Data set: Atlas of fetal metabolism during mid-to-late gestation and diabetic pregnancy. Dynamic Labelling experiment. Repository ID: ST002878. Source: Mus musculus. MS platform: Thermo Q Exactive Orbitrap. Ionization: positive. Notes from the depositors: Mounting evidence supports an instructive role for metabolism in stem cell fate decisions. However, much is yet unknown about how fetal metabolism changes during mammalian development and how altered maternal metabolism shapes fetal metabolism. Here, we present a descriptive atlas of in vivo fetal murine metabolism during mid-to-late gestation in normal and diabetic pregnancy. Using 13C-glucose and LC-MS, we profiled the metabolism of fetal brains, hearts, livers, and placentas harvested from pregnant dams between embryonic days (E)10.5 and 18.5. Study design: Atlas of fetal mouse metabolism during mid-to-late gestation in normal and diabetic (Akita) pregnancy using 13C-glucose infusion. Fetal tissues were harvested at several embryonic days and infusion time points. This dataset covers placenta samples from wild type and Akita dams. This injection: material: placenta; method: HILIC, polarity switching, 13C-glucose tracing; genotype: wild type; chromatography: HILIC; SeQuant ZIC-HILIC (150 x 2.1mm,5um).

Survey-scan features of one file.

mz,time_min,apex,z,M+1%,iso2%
229.0876,7.28,3.0e4,-,-,-
217.1292,7.33,8.2e4,-,-,-
184.0624,7.33,7.8e4,-,-,-
189.1229,7.33,6.0e4,-,-,-
231.9379,7.33,4.8e4,-,-,-
252.0630,7.33,4.0e4,-,-,-
278.0796,7.33,2.4e4,-,-,-
98.0603,7.33,1.5e4,-,-,-
193.9823,7.38,7.0e4,-,-,-
100.1123,7.38,4.5e4,-,-,-
74.0242,7.38,3.1e4,-,-,-
177.1232,7.38,2.7e4,-,-,-
186.1233,7.38,2.5e4,-,-,-
287.9038,7.38,2.4e4,-,-,-
227.1133,7.38,2.3e4,-,-,-
158.1173,7.38,1.8e4,-,-,-
274.0676,7.38,1.2e4,-,-,-
163.1098,7.38,9.4e3,-,-,-
291.9740,7.43,7.1e4,-,-,-
200.9114,7.43,5.1e4,-,-,-
251.9665,7.43,4.8e4,-,-,-
198.0523,7.43,4.6e4,-,-,-
412.1120,7.43,3.2e4,-,-,-
212.1050,7.43,3.0e4,-,-,-
238.0444,7.43,3.0e4,-,-,-
276.0002,7.43,2.4e4,-,-,-
157.0799,7.43,2.1e4,-,-,-
425.0430,7.43,1.5e4,-,-,-
483.1094,7.43,1.4e4,-,-,-
436.7243,7.43,1.2e4,-,-,-
228.0060,7.43,1.0e4,-,-,-
110.0603,7.43,7.2e3,-,-,-
76.0398,7.48,5.7e4,-,-,-
313.0076,7.48,5.2e4,-,-,-
86.0969,7.48,4.3e4,-,-,-
184.0868,7.48,3.1e4,-,-,-
232.0400,7.48,2.8e4,-,-,-
350.9636,7.48,2.6e4,-,-,-
147.0893,7.48,2.3e4,-,-,-
356.7769,7.48,1.2e4,-,-,-
